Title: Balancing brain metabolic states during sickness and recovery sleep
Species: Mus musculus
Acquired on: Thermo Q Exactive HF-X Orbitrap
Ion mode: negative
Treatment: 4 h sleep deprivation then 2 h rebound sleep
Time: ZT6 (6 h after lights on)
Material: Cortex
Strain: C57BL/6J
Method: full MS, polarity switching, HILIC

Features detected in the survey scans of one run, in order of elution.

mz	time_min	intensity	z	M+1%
487.1778	9.07	5.9e5	-	-
131.0008	9.07	4.1e5	-	-
102.0479	9.07	3.8e5	-	-
315.0809	9.09	2.7e6	1	14
293.0989	9.09	2.1e6	1	14
144.0667	9.09	9.4e5	-	-
263.0090	9.09	9.3e5	-	-
76.9700	9.09	9.0e5	-	-
168.0276	9.09	7.1e5	-	-
98.0246	9.09	6.6e5	-	-
423.0297	9.09	4.2e5	-	-
100.0403	9.09	4.2e5	-	-
301.9657	9.09	3.9e5	-	-
107.0664	9.09	3.5e5	-	-
264.1604	9.09	3.3e5	-	-
331.0547	9.09	3.2e5	-	-
115.0763	9.11	4.6e6	-	-
147.0427	9.11	3.5e6	1	5
175.0246	9.11	3.2e6	1	10
231.0621	9.11	1.7e6	-	-
365.1350	9.11	1.0e6	1	21
146.5611	9.11	8.3e5	-	-
145.5330	9.11	7.6e5	-	-
174.8986	9.11	6.3e5	-	-
71.0138	9.11	6.0e5	-	-
349.0185	9.11	5.6e5	-	-
327.9966	9.11	5.1e5	-	-
250.0194	9.11	5.1e5	-	-
128.0380	9.11	4.9e5	-	-
103.9988	9.11	4.1e5	-	-
151.0560	9.11	3.1e5	-	-
113.0355	9.11	2.9e5	-	-
245.9708	9.11	2.9e5	-	-
128.0232	9.13	4.8e5	-	-
134.0491	9.13	3.6e5	-	-
101.0607	9.14	4.2e6	1	15
158.9518	9.14	3.7e6	-	-
261.0726	9.14	1.4e6	-	-
146.0368	9.14	1.3e6	-	-
250.0096	9.14	9.7e5	-	-
329.1117	9.14	8.0e5	-	-
251.9734	9.14	4.0e5	-	-
234.9233	9.14	3.9e5	-	-
321.1301	9.14	3.5e5	-	-
388.0584	9.16	6.1e5	-	-
343.0568	9.16	5.4e5	-	-
382.5503	9.16	5.0e5	-	-
101.0243	9.18	1.4e6	-	-
163.0733	9.18	1.0e6	-	-
134.0471	9.18	9.8e5	-	-
184.9384	9.18	9.2e5	-	-
236.9292	9.18	6.5e5	-	-
292.0624	9.18	6.3e5	-	-
204.0511	9.18	5.4e5	-	-
411.0936	9.18	4.6e5	-	-
140.9414	9.18	2.9e5	-	-
264.0406	9.20	3.0e6	-	-
346.0224	9.20	8.9e5	-	-
611.0704	9.20	3.0e5	-	-
154.0273	9.20	3.0e5	-	-
93.0345	9.22	4.1e6	-	-
204.9126	9.22	2.0e6	-	-
115.0035	9.22	1.9e6	-	-
95.9617	9.22	1.2e6	-	-
168.0430	9.22	3.1e5	-	-
222.9233	9.24	4.6e6	-	-
178.0539	9.24	4.4e6	-	-
101.0607	9.24	4.2e6	-	-
138.0195	9.24	3.8e6	-	-
156.0300	9.24	2.1e6	-	-
286.8947	9.24	1.6e6	-	-
122.9851	9.24	1.5e6	-	-
152.0116	9.24	1.3e6	-	-
244.9384	9.24	1.3e6	-	-
428.0043	9.24	1.0e6	-	-
82.9789	9.24	6.8e5	-	-
693.0526	9.24	3.2e5	-	-
282.8899	9.26	7.0e5	-	-
338.0048	9.26	3.7e5	-	-
157.1233	9.27	4.5e6	-	-
93.0345	9.27	4.3e6	-	-
180.8996	9.27	1.5e6	-	-
104.0352	9.29	4.4e6	-	-
160.0614	9.29	2.5e6	-	-
296.0303	9.29	1.6e6	-	-
357.1068	9.29	5.9e5	-	-
278.0044	9.29	5.8e5	-	-
196.0226	9.29	4.3e5	-	-
116.0069	9.29	3.8e5	-	-
439.0885	9.31	1.1e6	-	-
397.1141	9.31	6.0e5	-	-
479.0964	9.31	5.8e5	-	-
84.0454	9.31	5.7e5	-	-
532.1546	9.31	5.4e5	-	-
343.0908	9.31	4.7e5	-	-
96.9930	9.31	4.4e5	-	-
86.0247	9.31	3.8e5	-	-
318.0122	9.31	3.8e5	-	-
173.3739	9.33	1.5e6	2	28
174.7111	9.33	1.4e6	-	-
177.0482	9.33	1.2e6	-	-
133.0271	9.33	7.6e5	-	-
140.0116	9.33	4.5e5	-	-
319.9760	9.33	4.1e5	-	-
137.0405	9.35	3.8e6	-	-
174.0537	9.35	2.5e6	-	-
86.5167	9.35	2.0e6	-	-
429.1043	9.35	8.5e5	-	-
71.0137	9.35	7.8e5	-	-
133.0608	9.35	5.5e5	-	-
88.0471	9.35	3.2e5	-	-
174.0282	9.37	2.6e6	-	-
74.0247	9.37	2.4e6	-	-
389.0966	9.37	1.6e6	-	-
161.0454	9.37	8.7e5	-	-
108.0423	9.37	7.4e5	-	-
411.0785	9.37	7.0e5	-	-
130.0538	9.37	5.5e5	-	-
451.0861	9.37	5.2e5	-	-
177.0507	9.37	4.3e5	-	-
238.9889	9.37	3.0e5	-	-
174.0235	9.39	4.3e6	-	-
219.1753	9.39	3.6e6	-	-
78.9590	9.39	2.6e6	-	-
273.0380	9.39	1.8e6	-	-
174.0517	9.39	1.8e6	-	-
151.0399	9.39	7.9e5	-	-
371.0706	9.40	1.9e6	-	-
132.0427	9.40	8.3e5	-	-
320.9872	9.40	6.2e5	-	-
156.9459	9.42	1.6e6	-	-
329.0602	9.42	5.9e5	-	-
132.0336	9.42	4.1e5	-	-
166.0290	9.42	3.8e5	-	-
273.9660	9.42	3.7e5	-	-
307.1145	9.42	3.0e5	-	-
386.0623	9.44	5.7e5	-	-
166.9936	9.46	2.2e6	-	-
368.0362	9.46	6.2e5	-	-
154.0122	9.46	4.0e5	-	-
205.9603	9.46	3.4e5	-	-
157.1233	9.48	4.1e6	-	-
346.0544	9.48	3.8e6	1	10
124.0072	9.48	2.3e6	-	-
304.0437	9.48	1.1e6	-	-
351.0058	9.48	4.3e5	-	-
103.0036	9.48	4.1e5	-	-
270.9316	9.48	3.7e5	-	-
247.0488	9.48	3.2e5	-	-
478.0901	9.48	2.9e5	-	-
101.0607	9.50	4.3e6	-	-
138.0195	9.50	4.1e6	1	7
143.1076	9.50	3.1e6	-	-
300.0488	9.50	1.6e6	1	12
402.9867	9.50	6.9e5	-	-
365.0018	9.50	5.2e5	-	-
382.0940	9.50	4.1e5	-	-
366.9654	9.50	3.4e5	-	-
224.0234	9.50	3.2e5	-	-
326.9608	9.50	3.0e5	-	-
472.0625	9.50	2.9e5	-	-
93.0345	9.52	3.9e6	-	-
248.9836	9.52	1.9e6	-	-
252.9883	9.52	7.0e5	-	-
212.9625	9.52	6.5e5	-	-
346.9702	9.52	3.2e5	-	-
192.9882	9.52	3.2e5	-	-
230.0222	9.52	3.1e5	-	-
121.0294	9.53	4.0e6	-	-
495.0423	9.53	3.2e6	1	14
659.1145	9.53	3.9e5	-	-
312.9551	9.53	3.4e5	-	-
87.0451	9.55	3.4e6	-	-
135.0298	9.55	3.1e6	-	-
428.0263	9.55	3.1e6	1	12
96.9695	9.55	2.6e6	-	-
129.0920	9.55	2.4e6	-	-
487.1001	9.55	2.4e6	1	16
274.1044	9.55	1.3e6	1	12
239.1149	9.55	9.4e5	-	-
174.0880	9.55	8.9e5	-	-
207.0145	9.55	8.4e5	-	-
131.0824	9.55	5.3e5	-	-
211.0013	9.55	4.9e5	-	-
343.0569	9.55	3.9e5	-	-
143.0712	9.55	3.1e5	-	-
555.0089	9.55	3.1e5	-	-
112.0515	9.57	2.0e6	-	-
647.0651	9.57	1.0e6	1	18
405.0104	9.57	9.1e5	1	10
401.0058	9.57	8.7e5	1	11
498.9927	9.57	4.8e5	-	-
464.9772	9.57	3.8e5	-	-
280.0227	9.57	3.0e5	-	-
80.7581	9.57	2.9e5	-	-
229.0117	9.59	2.0e6	1	6
76.9700	9.59	6.0e5	-	-
99.0087	9.59	5.2e5	-	-
341.0042	9.59	3.2e5	-	-
219.1754	9.61	3.0e6	-	-
